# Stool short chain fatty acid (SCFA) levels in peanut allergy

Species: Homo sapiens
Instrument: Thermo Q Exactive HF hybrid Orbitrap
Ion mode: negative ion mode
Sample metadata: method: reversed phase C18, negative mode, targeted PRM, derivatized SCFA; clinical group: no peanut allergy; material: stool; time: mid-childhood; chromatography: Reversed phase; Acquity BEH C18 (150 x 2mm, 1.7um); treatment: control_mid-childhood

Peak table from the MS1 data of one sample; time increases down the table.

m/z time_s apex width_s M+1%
353.2002 576 9.7e3 8 -
356.9237 576 8.9e3 31 -
197.1539 576 1.7e4 6 -
369.1738 576 6.7e3 4 -
197.8071 576 6.6e3 2 -
411.8544 576 6.5e3 6 -
308.1560 577 1.0e4 13 -
170.8322 577 8.1e3 8 -
388.8781 577 7.9e3 6 -
190.9037 577 7.3e3 5 -
171.9797 577 9.1e3 3 -
381.0877 577 8.6e3 6 -
200.1284 577 7.2e3 3 -
345.1551 577 1.9e4 5 -
363.1246 577 1.0e4 10 -
235.9902 577 7.8e3 5 -
384.8842 577 7.5e3 3 -
438.2786 578 1.9e4 10 -
224.9208 578 1.1e4 67 -
272.8986 578 1.1e4 25 -
318.0616 578 7.5e3 4 -
292.9867 578 6.8e3 2 -
187.9410 578 6.4e3 6 -
199.8987 578 1.3e4 17 -
363.8691 578 8.2e3 20 -
203.0555 578 7.0e3 3 -
312.9351 578 6.4e3 4 -
154.9176 578 1.2e4 58 -
269.1392 578 1.1e4 6 -
283.0854 578 7.8e3 40 -
290.9031 578 7.7e3 6 -
398.8862 578 7.7e3 7 -
337.8888 578 7.5e3 3 -
259.1911 578 6.6e3 6 -
339.9081 579 8.9e3 5 -
271.1549 579 7.5e3 5 -
286.9696 579 6.7e3 6 -
187.1331 579 8.8e3 20 -
307.1161 579 7.7e3 3 -
171.1017 579 7.4e3 2 -
175.0602 579 6.7e3 6 -
206.0564 579 2.1e4 4 -
174.9139 579 1.5e4 8 -
385.8796 579 9.7e3 64 -
242.1757 579 7.9e3 15 -
313.1750 579 7.0e3 7 -
243.1597 579 7.0e3 4 -
151.0389 580 1.2e4 18 -
268.1916 580 8.0e3 3 -
224.0671 580 7.9e3 3 -
411.1333 580 7.7e3 2 -
260.0441 580 7.3e3 2 -
178.8143 580 7.3e3 10 -
195.0403 580 6.7e3 7 -
276.1026 580 6.7e3 2 -
399.9196 580 6.4e3 6 -
209.9347 580 8.1e3 18 -
365.8887 580 7.4e3 4 -
169.0496 580 6.5e3 8 -
444.8907 581 8.3e3 11 -
187.8727 581 8.1e3 23 -
355.1947 581 6.6e3 13 -
430.9279 581 6.6e3 17 -
325.1658 581 1.2e4 9 -
292.9867 581 7.3e3 4 -
168.9192 581 6.5e3 8 -
440.1320 581 1.5e4 3 -
180.8987 581 9.6e3 16 -
229.9005 581 8.4e3 6 -
316.8965 581 8.1e3 23 -
318.0920 582 2.8e4 3 -
331.1912 582 8.4e3 3 -
476.1088 582 7.2e3 2 -
159.9808 582 6.7e3 3 -
315.0732 582 1.3e4 3 -
357.1546 582 8.4e3 6 -
399.1785 582 7.4e3 2 -
393.8936 582 6.9e3 2 -
317.1390 582 6.6e3 2 -
215.0667 582 7.3e3 5 -
200.1284 582 8.2e3 6 -
174.0010 582 7.7e3 13 -
385.9385 582 6.8e3 3 -
311.0957 583 9.4e3 7 -
426.8479 583 6.4e3 2 -
290.9031 583 6.4e3 8 -
286.9080 583 8.4e3 40 -
455.1421 583 7.1e3 3 -
336.8556 583 6.6e3 8 -
492.1482 584 2.4e4 3 -
431.2282 584 1.0e4 2 -
426.2781 584 9.5e3 2 -
403.8781 584 6.9e3 8 -
458.2887 584 2.8e4 2 -
339.9085 584 8.3e3 11 -
309.8794 584 1.2e4 11 -
215.0918 584 9.3e3 41 -
199.9389 584 6.5e3 2 -
350.9234 584 6.4e3 3 -
286.9696 584 6.4e3 5 -
199.0968 584 8.8e3 49 -
181.9310 584 6.9e3 3 -
399.9196 584 6.8e3 5 -
297.0613 585 2.7e4 8 -
181.0860 585 1.7e4 10 -
190.9464 585 1.3e4 23 -
179.9018 585 8.4e3 12 -
365.8887 585 7.4e3 4 -
255.0367 585 2.5e4 3 -
227.1283 585 2.0e4 6 -
371.1894 585 1.8e4 10 -
411.1457 585 1.8e4 3 -
285.1705 585 1.2e4 6 -
344.1615 585 2.3e4 4 -
362.8747 585 1.3e4 59 -
254.9053 585 7.3e3 4 -
269.1392 585 6.6e3 2 -
360.1725 586 1.1e4 4 -
297.1169 586 1.1e4 6 -
425.1615 586 6.6e3 7 -
297.2462 586 2.4e4 2 -
174.9974 586 1.3e4 2 -
169.8327 587 1.2e4 8 -
285.0474 587 1.0e4 2 -
297.0618 588 2.8e4 4 17
369.1737 588 8.1e3 9 -
355.1409 588 1.4e4 4 -
283.1006 588 1.1e4 8 -
424.1018 588 9.0e3 5 -
203.0556 588 8.0e3 4 -
341.1601 588 9.4e3 21 -
393.1409 588 6.7e3 9 -
305.9173 589 8.7e3 31 -
389.8913 589 7.5e3 8 -
207.9566 589 6.6e3 2 -
383.2074 589 1.3e4 2 -
234.9758 589 9.8e3 3 -
235.9893 589 8.1e3 12 -
392.8695 589 6.7e3 9 -
315.1598 589 8.5e3 3 -
411.1332 589 7.3e3 11 -
390.1671 590 1.2e4 3 -
229.9005 590 7.0e3 2 -
175.0602 590 6.4e3 7 -
459.8840 590 8.0e3 13 -
286.9696 590 7.6e3 13 -
297.2462 590 2.1e4 3 -
174.9974 590 1.1e4 3 -
199.8988 590 1.0e4 8 -
272.0932 591 1.5e4 3 -
313.1114 591 6.5e3 11 -
390.9012 591 6.4e3 10 -
463.8955 591 1.0e4 40 -
365.8887 591 6.9e3 4 -
384.8842 591 6.7e3 7 -
274.8854 592 6.5e3 18 -
368.9765 592 1.8e4 4 -
316.0935 592 1.0e4 2 -
367.9869 592 8.9e3 2 -
159.9808 592 7.0e3 14 -
366.9786 592 2.7e4 4 -
269.1393 592 1.3e4 12 -
388.0241 592 1.0e4 3 -
178.8144 592 9.1e3 11 -
263.8891 592 8.0e3 10 -
271.0857 592 2.9e4 3 -
297.0618 592 2.8e4 7 19
385.1220 592 8.9e3 12 -
174.9140 593 1.6e4 6 -
180.9288 593 8.7e3 14 -
368.0650 593 8.5e3 3 -
341.1958 593 6.8e3 3 -
265.0304 593 6.6e3 8 -
255.1058 593 6.5e3 3 -
248.8995 593 1.2e4 35 -
482.9980 593 1.0e4 3 -
184.8953 593 7.7e3 3 -
175.8863 593 6.4e3 5 -
370.0133 593 8.1e3 3 -
175.0602 593 6.8e3 5 -
221.9022 593 9.0e3 38 -
439.1404 594 1.7e4 8 -
273.1704 594 1.2e4 3 -
388.8782 594 9.1e3 6 -
350.9233 594 7.0e3 2 -
277.1839 594 2.7e4 53 -
392.8694 594 6.5e3 15 -
379.1759 594 1.6e4 6 -
241.8820 594 1.1e4 52 -
426.8478 594 7.3e3 10 -
339.9083 594 7.1e3 1 -
279.0847 594 6.8e3 9 -
320.8705 594 6.4e3 4 -
431.2283 595 1.1e4 3 -
377.1401 595 6.5e3 3 -
290.9031 595 6.8e3 6 -
243.9557 595 6.7e3 14 -
335.1861 595 8.1e3 6 -
187.1331 595 7.6e3 6 -
385.1325 596 1.9e4 4 -
381.1916 596 1.6e4 5 -
328.8942 596 7.2e3 8 -
297.2419 596 2.7e4 6 -
174.9956 596 1.5e4 4 -
297.0644 596 1.4e4 1 -
229.9005 596 8.5e3 9 -
151.0389 596 8.2e3 15 -
235.9897 596 7.7e3 13 -
400.9091 596 7.5e3 5 -
389.8913 596 7.5e3 5 -
403.8781 596 6.6e3 6 -
199.8987 596 1.5e4 4 -
181.9310 596 9.1e3 15 -
257.1755 596 8.4e3 6 -
277.9060 596 7.1e3 3 -
228.9597 596 6.4e3 5 -
215.1646 597 9.0e3 4 -
162.8380 597 6.4e3 2 -
374.1354 597 1.2e4 3 -
313.1281 597 7.5e3 5 -
328.1300 598 2.2e4 3 -
319.1135 598 1.4e4 3 -
364.1068 598 1.2e4 3 -
174.9972 598 1.0e4 3 -
313.1750 598 8.2e3 9 -
292.9867 598 7.9e3 5 -
331.0793 598 2.2e4 3 -
459.2388 598 8.3e3 2 -
391.1257 598 1.5e4 3 -
432.8649 598 8.5e3 33 -
363.8691 598 7.8e3 12 -
458.8613 598 6.3e3 5 -
159.9380 598 7.3e3 10 -
397.1630 599 2.3e4 3 -
375.1810 599 2.3e4 3 33
297.2460 599 1.6e4 3 -
345.1704 599 1.5e4 4 -
399.0001 599 1.2e4 3 -
383.2073 599 1.2e4 3 -
170.8322 599 1.1e4 4 -
219.9494 599 8.6e3 10 -
203.0556 599 7.5e3 15 -
168.0292 599 6.6e3 4 -
219.8447 599 6.6e3 4 -
174.0010 599 8.5e3 18 -
370.0822 599 8.4e3 2 -
275.0994 599 7.4e3 3 -
215.0667 599 6.5e3 2 -
190.9476 599 1.4e4 3 -
179.9017 599 7.8e3 28 -
256.9386 599 6.7e3 7 -
219.8619 599 6.7e3 5 -
339.9084 599 6.4e3 2 -
344.1614 600 7.9e3 4 -
342.9472 600 9.4e3 28 -
244.9850 600 7.7e3 18 -
168.8352 600 7.3e3 10 -
263.8891 600 6.8e3 9 -
325.9007 600 9.0e3 29 -
320.8706 600 6.7e3 2 -
168.9192 601 7.7e3 10 -
322.9039 601 6.7e3 8 -
389.8912 601 6.6e3 2 -
259.9091 601 6.5e3 1 -
299.1859 601 1.3e4 5 -
182.9205 601 8.1e3 30 -
239.9345 601 7.6e3 4 -
417.0819 601 8.2e3 18 -
258.9357 601 7.6e3 2 -
243.1596 601 7.5e3 4 -
190.9478 602 2.1e4 3 -
443.1681 602 1.4e4 3 -
314.9236 602 7.2e3 8 -
373.1495 602 1.1e4 21 -
388.8779 602 7.3e3 7 -
400.9090 602 6.9e3 8 -
461.1226 602 1.0e4 3 -
365.8887 602 8.2e3 4 -
341.1957 602 6.8e3 8 -
294.9848 602 9.5e3 44 -
185.0810 602 9.0e3 46 -
180.8987 602 8.0e3 15 -
371.1061 602 7.3e3 3 -
290.9030 602 7.3e3 4 -
477.1121 603 1.6e4 2 -
452.0902 603 1.3e4 2 -
482.1039 603 6.5e3 2 -
426.1167 603 1.3e4 3 -
382.1382 603 8.1e3 4 -
387.1482 603 6.8e3 7 -
389.8913 603 6.8e3 2 -
215.9295 604 2.3e4 3 -
267.1435 604 1.9e4 16 -
174.9959 604 1.5e4 6 -
450.1177 604 1.1e4 9 -
285.1259 604 1.1e4 8 -
307.8901 604 9.8e3 36 -
411.1331 604 8.5e3 13 -
256.1015 604 7.7e3 4 -
162.0185 604 6.7e3 3 -
336.8556 604 6.6e3 12 -
190.9479 604 2.1e4 4 -
217.9274 604 1.7e4 3 -
246.0727 604 1.6e4 3 -
428.1139 604 1.2e4 31 -
401.1224 604 9.8e3 18 -
444.8907 604 7.3e3 6 -
277.9061 604 6.7e3 5 -
257.1755 604 9.1e3 6 -
341.0945 605 1.5e4 3 -
253.9032 605 6.4e3 4 -
330.0841 605 2.8e4 3 -
338.8253 605 2.0e4 4 -
174.9137 605 1.4e4 5 -
257.1391 605 1.1e4 12 -
393.0800 605 8.3e3 2 -
279.0847 605 8.2e3 3 -
369.9051 605 7.7e3 2 -
202.9602 605 6.8e3 3 -
227.0416 605 2.8e4 4 -
368.1137 605 9.3e3 2 -
398.8862 605 8.0e3 35 -
339.1444 605 1.7e4 8 -
360.8575 605 8.6e3 22 -
318.9518 605 7.1e3 3 -
197.9223 605 6.9e3 8 -
462.2066 606 2.3e4 3 31
385.1218 606 8.5e3 17 -
223.9014 606 7.5e3 4 -
371.1894 606 2.1e4 5 -
342.8211 606 1.5e4 5 -
247.8898 606 7.1e3 3 -
159.9808 606 6.6e3 8 -
382.8610 606 6.5e3 4 -
367.1461 606 9.4e3 47 -
361.9544 606 7.9e3 2 -
488.0806 607 1.8e4 21 -
313.1749 607 7.6e3 6 -
323.1062 607 7.6e3 13 -
243.9557 607 7.4e3 6 -
381.1142 607 1.0e4 36 -
496.1015 607 9.2e3 10 -
227.1282 607 8.3e3 6 -
278.0392 607 6.9e3 4 -
215.0091 608 2.1e4 2 -
309.1703 608 1.6e4 5 -
174.9965 608 1.5e4 3 -
235.9909 608 8.0e3 5 -
162.0186 608 7.2e3 3 -
437.0703 608 1.6e4 25 -
356.1148 608 1.6e4 19 -
395.1296 608 1.4e4 27 -
417.0819 608 9.1e3 15 -
309.8562 608 7.7e3 18 -
423.0989 608 2.8e4 48 -
495.0981 608 2.7e4 43 -
425.0960 608 1.1e4 47 -
369.1738 608 8.4e3 11 -
162.9114 608 8.3e3 15 -
168.9191 608 6.8e3 4 -
259.8159 608 6.4e3 3 -
381.1916 608 6.4e3 4 -
415.1348 609 1.2e4 4 -
345.9014 609 9.8e3 39 -
356.9236 609 7.0e3 4 -
173.1173 609 6.7e3 5 -
355.1759 609 6.6e3 3 -
265.0303 609 6.4e3 2 -
393.1529 609 1.8e4 4 -
367.1358 609 2.6e4 47 -
414.1163 609 1.1e4 2 -
320.9034 609 9.1e3 44 -
228.9596 609 7.1e3 12 -
491.0862 609 1.3e4 14 -
314.9236 609 7.8e3 2 -
358.1117 609 6.9e3 3 -
256.8459 609 6.9e3 5 -
434.1309 610 2.8e4 44 -
165.0545 610 2.3e4 10 -
347.1472 610 1.6e4 4 -
460.0858 610 1.5e4 43 -
485.0691 610 7.4e3 5 -
309.1165 610 7.1e3 3 -
385.9385 610 6.4e3 11 -
301.0571 610 2.2e4 3 -
215.1646 610 1.3e4 4 -
187.8726 610 8.1e3 6 -
180.8987 610 7.3e3 6 -
445.0834 611 9.8e3 48 -
256.1914 611 7.4e3 2 -
263.8891 611 7.6e3 9 -
363.8690 611 7.5e3 5 -
219.8448 611 6.4e3 4 -
169.0859 611 9.6e3 9 -
326.1145 611 8.2e3 6 -
400.9090 611 6.7e3 5 -
322.1406 611 1.5e4 3 -
411.1331 611 9.0e3 12 -
383.1336 611 7.6e3 10 -
178.8143 611 6.4e3 3 -
